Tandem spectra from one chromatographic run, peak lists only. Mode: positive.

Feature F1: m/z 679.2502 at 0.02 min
m/z 243.101 (0.03),
m/z 337.104 (0.47),
m/z 338.107 (0.10),
m/z 365.135 (1.00),
m/z 366.137 (0.21),
m/z 367.138 (0.04)

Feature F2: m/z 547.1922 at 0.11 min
m/z 233.077 (0.18),
m/z 337.104 (1.00),
m/z 338.104 (0.22),
m/z 339.115 (0.04)

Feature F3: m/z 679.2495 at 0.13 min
m/z 337.104 (0.45),
m/z 338.108 (0.09),
m/z 365.136 (1.00),
m/z 366.138 (0.15),
m/z 367.143 (0.05)

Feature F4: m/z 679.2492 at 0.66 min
m/z 337.103 (0.48),
m/z 338.108 (0.07),
m/z 365.135 (1.00),
m/z 366.138 (0.25)

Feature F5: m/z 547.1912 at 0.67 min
m/z 233.075 (0.13),
m/z 337.103 (1.00),
m/z 338.108 (0.13),
m/z 339.108 (0.03)

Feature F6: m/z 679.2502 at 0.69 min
m/z 337.104 (0.39),
m/z 338.107 (0.09),
m/z 365.134 (1.00),
m/z 366.137 (0.25)

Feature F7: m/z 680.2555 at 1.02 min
m/z 337.104 (0.43),
m/z 338.105 (0.09),
m/z 365.134 (1.00),
m/z 366.140 (0.19),
m/z 367.140 (0.05)

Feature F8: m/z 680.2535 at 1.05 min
m/z 337.103 (0.41),
m/z 338.106 (0.10),
m/z 365.135 (1.00),
m/z 366.138 (0.25),
m/z 367.147 (0.04)

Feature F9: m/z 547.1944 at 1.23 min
m/z 233.078 (0.21),
m/z 261.119 (0.03),
m/z 337.102 (1.00),
m/z 337.233 (0.04),
m/z 338.107 (0.37)

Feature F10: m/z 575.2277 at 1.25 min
m/z 164.917 (0.08),
m/z 209.158 (0.06),
m/z 229.068 (0.05),
m/z 261.110 (0.56),
m/z 314.959 (0.05),
m/z 336.970 (0.06),
m/z 337.107 (1.00),
m/z 338.111 (0.07),
m/z 365.135 (0.97),
m/z 366.146 (0.23),
m/z 371.907 (0.05),
m/z 394.827 (0.07),
m/z 409.011 (0.08),
m/z 533.064 (0.05)

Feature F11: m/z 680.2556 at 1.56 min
m/z 337.103 (0.48),
m/z 338.104 (0.05),
m/z 365.135 (1.00),
m/z 366.137 (0.22),
m/z 367.139 (0.05)

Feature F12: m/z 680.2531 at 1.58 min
m/z 337.103 (0.51),
m/z 338.111 (0.09),
m/z 365.134 (1.00),
m/z 366.138 (0.22),
m/z 367.144 (0.04)

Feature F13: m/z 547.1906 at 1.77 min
m/z 233.079 (0.15),
m/z 312.824 (0.03),
m/z 337.104 (1.00),
m/z 338.107 (0.21),
m/z 339.109 (0.03)

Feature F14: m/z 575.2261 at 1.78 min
m/z 209.075 (0.07),
m/z 233.071 (0.07),
m/z 259.006 (0.09),
m/z 261.108 (0.56),
m/z 265.139 (0.08),
m/z 337.103 (0.83),
m/z 338.107 (0.31),
m/z 340.100 (0.08),
m/z 349.023 (0.07),
m/z 364.667 (0.07),
m/z 365.137 (1.00),
m/z 366.137 (0.22),
m/z 473.203 (0.08),
m/z 532.075 (0.07)

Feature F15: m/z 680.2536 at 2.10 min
m/z 337.103 (0.66),
m/z 338.105 (0.13),
m/z 365.135 (1.00),
m/z 366.140 (0.24),
m/z 367.138 (0.07)

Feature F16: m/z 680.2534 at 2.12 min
m/z 337.102 (0.53),
m/z 338.107 (0.10),
m/z 365.135 (1.00),
m/z 366.137 (0.18)

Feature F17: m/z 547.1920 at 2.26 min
m/z 233.077 (0.14),
m/z 337.106 (1.00),
m/z 338.106 (0.17)

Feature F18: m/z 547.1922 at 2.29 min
m/z 143.109 (0.04),
m/z 233.079 (0.10),
m/z 337.104 (1.00),
m/z 338.109 (0.20),
m/z 339.116 (0.03)

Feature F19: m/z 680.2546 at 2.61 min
m/z 337.104 (0.33),
m/z 338.107 (0.08),
m/z 365.135 (1.00),
m/z 366.138 (0.18),
m/z 367.140 (0.03)

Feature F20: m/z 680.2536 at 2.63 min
m/z 337.104 (0.50),
m/z 338.108 (0.13),
m/z 365.134 (1.00),
m/z 366.139 (0.24)

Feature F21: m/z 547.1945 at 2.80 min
m/z 233.079 (0.16),
m/z 234.083 (0.04),
m/z 322.012 (0.04),
m/z 337.103 (1.00),
m/z 338.107 (0.29),
m/z 339.114 (0.03)

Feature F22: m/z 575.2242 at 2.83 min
m/z 149.058 (0.06),
m/z 185.079 (0.05),
m/z 206.081 (0.06),
m/z 225.107 (0.05),
m/z 229.042 (0.05),
m/z 261.079 (0.08),
m/z 261.111 (0.41),
m/z 262.105 (0.10),
m/z 285.054 (0.06),
m/z 293.034 (0.05),
m/z 337.103 (0.85),
m/z 338.105 (0.17),
m/z 365.135 (1.00),
m/z 366.135 (0.15)

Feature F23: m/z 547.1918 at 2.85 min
m/z 233.077 (0.12),
m/z 337.103 (1.00),
m/z 338.107 (0.21),
m/z 339.115 (0.03)

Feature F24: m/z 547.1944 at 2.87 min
m/z 149.058 (0.03),
m/z 233.076 (0.18),
m/z 337.104 (1.00),
m/z 338.108 (0.16)

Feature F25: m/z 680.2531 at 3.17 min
m/z 337.103 (0.46),
m/z 338.108 (0.09),
m/z 365.134 (1.00),
m/z 366.139 (0.19),
m/z 367.138 (0.05)

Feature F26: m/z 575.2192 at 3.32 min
m/z 164.927 (0.06),
m/z 181.050 (0.08),
m/z 251.123 (0.08),
m/z 261.105 (0.47),
m/z 262.113 (0.07),
m/z 265.142 (0.09),
m/z 337.104 (0.63),
m/z 338.108 (0.18),
m/z 339.117 (0.09),
m/z 365.135 (1.00),
m/z 366.137 (0.12),
m/z 367.144 (0.08),
m/z 404.388 (0.06),
m/z 407.052 (0.06)

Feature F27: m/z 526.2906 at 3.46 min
m/z 149.062 (0.26),
m/z 213.042 (0.20),
m/z 231.050 (0.38),
m/z 233.067 (0.23),
m/z 247.022 (0.25),
m/z 249.066 (0.72),
m/z 267.144 (0.30),
m/z 281.120 (0.21),
m/z 281.140 (0.35),
m/z 329.108 (0.26),
m/z 337.104 (0.43),
m/z 351.149 (0.28),
m/z 371.154 (0.43),
m/z 526.293 (1.00)

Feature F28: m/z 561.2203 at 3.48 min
m/z 89.058 (0.05),
m/z 133.084 (0.09),
m/z 161.058 (0.07),
m/z 185.039 (0.05),
m/z 213.044 (0.13),
m/z 231.052 (0.49),
m/z 249.064 (1.00),
m/z 249.112 (0.13),
m/z 337.102 (0.29),
m/z 384.166 (0.06),
m/z 387.129 (0.83),
m/z 388.130 (0.16),
m/z 389.146 (0.12),
m/z 405.141 (0.22)

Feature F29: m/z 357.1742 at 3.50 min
m/z 105.034 (1.00),
m/z 163.075 (0.34),
m/z 180.056 (0.12),
m/z 181.051 (0.20),
m/z 184.100 (0.11),
m/z 197.068 (0.37),
m/z 199.065 (0.22),
m/z 205.085 (0.11),
m/z 215.070 (0.39),
m/z 217.072 (0.89),
m/z 220.100 (0.12),
m/z 233.081 (0.45),
m/z 234.092 (0.23),
m/z 235.084 (0.77)

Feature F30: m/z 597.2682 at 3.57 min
m/z 143.068 (0.10),
m/z 147.118 (0.15),
m/z 175.111 (0.12),
m/z 193.121 (0.33),
m/z 205.047 (0.23),
m/z 217.125 (0.33),
m/z 235.134 (0.29),
m/z 253.142 (0.50),
m/z 267.158 (0.14),
m/z 281.140 (0.14),
m/z 283.151 (0.14),
m/z 337.104 (1.00),
m/z 338.101 (0.12),
m/z 365.135 (0.12)

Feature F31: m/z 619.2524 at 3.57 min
m/z 181.042 (0.10),
m/z 293.132 (0.11),
m/z 307.153 (0.20),
m/z 309.130 (0.09),
m/z 309.164 (0.09),
m/z 311.143 (0.33),
m/z 337.112 (0.20),
m/z 349.110 (0.30),
m/z 353.190 (0.11),
m/z 365.137 (0.14),
m/z 473.206 (0.25),
m/z 474.210 (0.12),
m/z 616.345 (0.11),
m/z 619.255 (1.00)

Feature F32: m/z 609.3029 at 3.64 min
m/z 267.156 (1.00),
m/z 268.158 (0.11),
m/z 365.134 (0.13)

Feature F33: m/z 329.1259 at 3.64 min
m/z 105.032 (1.00),
m/z 149.058 (0.64),
m/z 153.008 (0.06),
m/z 159.028 (0.11),
m/z 184.006 (0.08),
m/z 185.052 (0.13),
m/z 203.067 (0.13),
m/z 204.058 (0.10),
m/z 215.028 (0.06),
m/z 215.056 (0.06),
m/z 225.082 (0.06),
m/z 229.073 (0.08),
m/z 283.119 (0.19),
m/z 301.125 (0.10)

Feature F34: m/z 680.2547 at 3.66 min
m/z 337.103 (0.45),
m/z 338.106 (0.12),
m/z 365.135 (1.00),
m/z 366.139 (0.23)

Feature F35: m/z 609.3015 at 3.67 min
m/z 265.143 (0.04),
m/z 267.157 (1.00),
m/z 268.161 (0.12),
m/z 293.137 (0.10),
m/z 295.123 (0.03),
m/z 295.151 (0.04),
m/z 301.087 (0.04),
m/z 327.089 (0.04),
m/z 337.103 (0.08),
m/z 338.108 (0.05),
m/z 365.091 (0.03),
m/z 365.137 (0.33),
m/z 366.136 (0.05),
m/z 519.097 (0.04)

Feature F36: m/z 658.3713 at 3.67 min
m/z 149.059 (0.25),
m/z 215.115 (0.15),
m/z 297.084 (0.17),
m/z 317.059 (0.14),
m/z 326.080 (0.14),
m/z 337.108 (0.50),
m/z 349.121 (0.18),
m/z 366.137 (0.21),
m/z 384.037 (0.15),
m/z 385.098 (0.14),
m/z 417.084 (0.19),
m/z 419.064 (0.14),
m/z 428.088 (0.14),
m/z 658.370 (1.00)

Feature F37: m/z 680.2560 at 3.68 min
m/z 337.103 (0.47),
m/z 338.108 (0.08),
m/z 365.135 (1.00),
m/z 366.138 (0.25),
m/z 367.141 (0.04)

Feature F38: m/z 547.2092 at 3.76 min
m/z 137.059 (0.03),
m/z 233.076 (0.09),
m/z 235.088 (0.04),
m/z 285.131 (0.11),
m/z 307.151 (0.09),
m/z 337.104 (1.00),
m/z 338.109 (0.11),
m/z 339.124 (0.04),
m/z 547.212 (0.32)

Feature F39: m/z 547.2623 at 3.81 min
m/z 181.049 (0.04),
m/z 233.077 (0.18),
m/z 259.058 (0.04),
m/z 265.141 (0.09),
m/z 281.080 (0.03),
m/z 285.128 (0.07),
m/z 287.107 (0.06),
m/z 291.129 (0.04),
m/z 305.136 (0.06),
m/z 307.150 (0.21),
m/z 309.134 (0.03),
m/z 337.104 (1.00),
m/z 338.109 (0.20),
m/z 339.103 (0.05)

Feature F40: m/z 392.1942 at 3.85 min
m/z 109.102 (0.27),
m/z 135.117 (0.46),
m/z 137.098 (0.22),
m/z 151.147 (0.22),
m/z 153.125 (0.12),
m/z 175.148 (0.35),
m/z 193.157 (1.00),
m/z 194.167 (0.20),
m/z 211.169 (0.52),
m/z 212.171 (0.22),
m/z 237.034 (0.15),
m/z 237.110 (0.12),
m/z 303.145 (0.11),
m/z 311.163 (0.23)

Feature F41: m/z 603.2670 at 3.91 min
m/z 227.059 (0.14),
m/z 245.069 (0.28),
m/z 263.079 (0.70),
m/z 264.085 (0.06),
m/z 281.089 (0.06),
m/z 415.162 (1.00),
m/z 416.167 (0.21),
m/z 417.169 (0.05),
m/z 433.175 (0.05)

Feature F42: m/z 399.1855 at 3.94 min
m/z 155.057 (0.04),
m/z 191.075 (0.14),
m/z 193.071 (0.17),
m/z 211.091 (0.93),
m/z 212.095 (0.11),
m/z 213.078 (0.08),
m/z 229.091 (1.00),
m/z 230.092 (0.18),
m/z 231.092 (0.09),
m/z 247.101 (0.75),
m/z 248.103 (0.13),
m/z 249.099 (0.13),
m/z 381.173 (0.11),
m/z 399.187 (0.14)

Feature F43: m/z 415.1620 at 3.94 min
m/z 153.018 (0.04),
m/z 189.041 (0.06),
m/z 207.051 (0.03),
m/z 209.047 (0.21),
m/z 227.058 (0.50),
m/z 228.061 (0.04),
m/z 245.068 (1.00),
m/z 246.073 (0.10),
m/z 247.071 (0.04),
m/z 247.101 (0.03),
m/z 263.078 (0.73),
m/z 264.082 (0.07),
m/z 281.087 (0.10),
m/z 415.163 (0.04)

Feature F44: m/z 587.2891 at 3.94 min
m/z 229.092 (0.03),
m/z 247.101 (0.11),
m/z 248.102 (0.05),
m/z 381.176 (0.11),
m/z 382.176 (0.05),
m/z 383.179 (0.03),
m/z 399.184 (1.00),
m/z 400.186 (0.26),
m/z 401.184 (0.14),
m/z 402.188 (0.03)

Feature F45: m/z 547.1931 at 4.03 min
m/z 181.050 (0.06),
m/z 233.078 (0.11),
m/z 337.103 (1.00),
m/z 338.106 (0.18)

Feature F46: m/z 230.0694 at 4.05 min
m/z 105.034 (1.00),
m/z 106.038 (0.08),
m/z 149.059 (0.62),
m/z 150.063 (0.14),
m/z 160.990 (0.06),
m/z 179.001 (0.12),
m/z 197.011 (0.14),
m/z 198.015 (0.03),
m/z 215.022 (0.42),
m/z 216.025 (0.05)

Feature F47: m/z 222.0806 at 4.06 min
m/z 77.042 (0.05),
m/z 105.033 (0.53),
m/z 106.035 (0.06),
m/z 121.032 (0.06),
m/z 149.060 (0.15),
m/z 163.023 (0.05),
m/z 173.017 (0.08),
m/z 181.034 (0.18),
m/z 182.047 (0.05),
m/z 189.039 (0.07),
m/z 199.045 (1.00),
m/z 200.047 (0.21),
m/z 201.041 (0.20),
m/z 207.052 (0.08)

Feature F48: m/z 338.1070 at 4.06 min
m/z 105.034 (0.53),
m/z 145.015 (0.14),
m/z 149.059 (0.26),
m/z 160.988 (0.25),
m/z 178.998 (0.23),
m/z 181.037 (0.24),
m/z 197.010 (0.28),
m/z 198.021 (0.17),
m/z 215.022 (1.00),
m/z 216.024 (0.17),
m/z 219.014 (0.20),
m/z 249.043 (0.15),
m/z 267.053 (0.12),
m/z 285.064 (0.12)

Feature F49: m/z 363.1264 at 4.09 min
m/z 105.033 (0.54),
m/z 106.037 (0.27),
m/z 111.095 (0.19),
m/z 125.097 (0.22),
m/z 163.074 (1.00),
m/z 164.077 (0.45),
m/z 215.022 (0.19),
m/z 231.142 (0.18),
m/z 249.076 (0.20),
m/z 261.046 (0.18),
m/z 267.052 (0.19),
m/z 285.072 (0.20),
m/z 347.007 (0.18),
m/z 361.204 (0.18)

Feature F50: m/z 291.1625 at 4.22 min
m/z 105.034 (0.05),
m/z 157.071 (0.07),
m/z 173.049 (0.04),
m/z 175.078 (0.12),
m/z 176.080 (0.06),
m/z 191.058 (0.12),
m/z 193.091 (1.00),
m/z 194.094 (0.38),
m/z 195.090 (0.25),
m/z 209.069 (0.25),
m/z 231.108 (0.08),
m/z 255.143 (0.11),
m/z 273.154 (0.14),
m/z 275.160 (0.04)

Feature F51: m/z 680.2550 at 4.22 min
m/z 337.104 (0.57),
m/z 338.107 (0.13),
m/z 365.135 (1.00),
m/z 366.140 (0.18),
m/z 367.138 (0.04)

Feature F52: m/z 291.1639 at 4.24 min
m/z 139.059 (0.06),
m/z 155.036 (0.05),
m/z 173.050 (0.05),
m/z 175.079 (0.14),
m/z 177.072 (0.04),
m/z 179.002 (0.05),
m/z 191.059 (0.10),
m/z 193.092 (1.00),
m/z 194.091 (0.13),
m/z 195.088 (0.21),
m/z 209.069 (0.31),
m/z 227.082 (0.06),
m/z 231.109 (0.12),
m/z 273.156 (0.05)

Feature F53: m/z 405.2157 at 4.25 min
m/z 105.038 (0.07),
m/z 109.107 (0.08),
m/z 155.037 (0.09),
m/z 191.066 (0.14),
m/z 199.089 (0.07),
m/z 209.069 (1.00),
m/z 210.073 (0.10),
m/z 215.021 (0.19),
m/z 223.095 (0.08),
m/z 227.082 (0.07),
m/z 234.084 (0.07),
m/z 239.098 (0.09),
m/z 247.107 (0.07),
m/z 337.106 (0.10)

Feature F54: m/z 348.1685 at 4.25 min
m/z 105.036 (0.08),
m/z 155.039 (0.09),
m/z 173.051 (0.19),
m/z 191.061 (0.30),
m/z 192.061 (0.09),
m/z 197.069 (0.08),
m/z 199.042 (0.18),
m/z 209.069 (1.00),
m/z 210.071 (0.11),
m/z 215.060 (0.09),
m/z 227.078 (0.22),
m/z 232.092 (0.16),
m/z 250.092 (0.12),
m/z 265.085 (0.09)

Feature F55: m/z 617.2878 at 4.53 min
m/z 93.071 (0.17),
m/z 107.052 (0.20),
m/z 121.063 (1.00),
m/z 133.065 (0.21),
m/z 139.075 (0.56),
m/z 283.078 (0.16),
m/z 283.119 (0.30),
m/z 301.126 (0.39),
m/z 303.165 (0.18),
m/z 335.177 (0.14),
m/z 337.101 (0.16),
m/z 357.133 (0.15),
m/z 365.145 (0.15),
m/z 451.038 (0.13)

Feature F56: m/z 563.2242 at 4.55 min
m/z 181.045 (0.04),
m/z 221.107 (0.04),
m/z 223.131 (0.04),
m/z 225.155 (0.03),
m/z 233.075 (0.05),
m/z 249.106 (0.14),
m/z 251.129 (0.04),
m/z 251.154 (0.04),
m/z 335.182 (0.04),
m/z 337.103 (1.00),
m/z 338.108 (0.27),
m/z 365.130 (0.05),
m/z 444.263 (0.03),
m/z 503.284 (0.04)

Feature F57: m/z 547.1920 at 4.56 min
m/z 233.077 (0.10),
m/z 337.103 (1.00),
m/z 338.106 (0.15),
m/z 339.107 (0.04)

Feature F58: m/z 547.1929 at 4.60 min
m/z 233.076 (0.18),
m/z 337.104 (1.00),
m/z 338.107 (0.17),
m/z 339.110 (0.06)

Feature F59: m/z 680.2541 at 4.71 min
m/z 337.103 (0.48),
m/z 338.106 (0.08),
m/z 365.135 (1.00),
m/z 366.138 (0.20)

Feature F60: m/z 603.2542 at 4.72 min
m/z 261.111 (0.20),
m/z 337.102 (0.04),
m/z 365.135 (1.00),
m/z 366.137 (0.22),
m/z 367.141 (0.04)

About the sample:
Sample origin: Homo sapiens
Acquired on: maXis
Study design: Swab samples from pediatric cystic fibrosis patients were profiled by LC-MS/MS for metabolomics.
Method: maXis LC-MS/MS
Clinical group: pediatric cystic fibrosis
Study: Pediatric CF samples
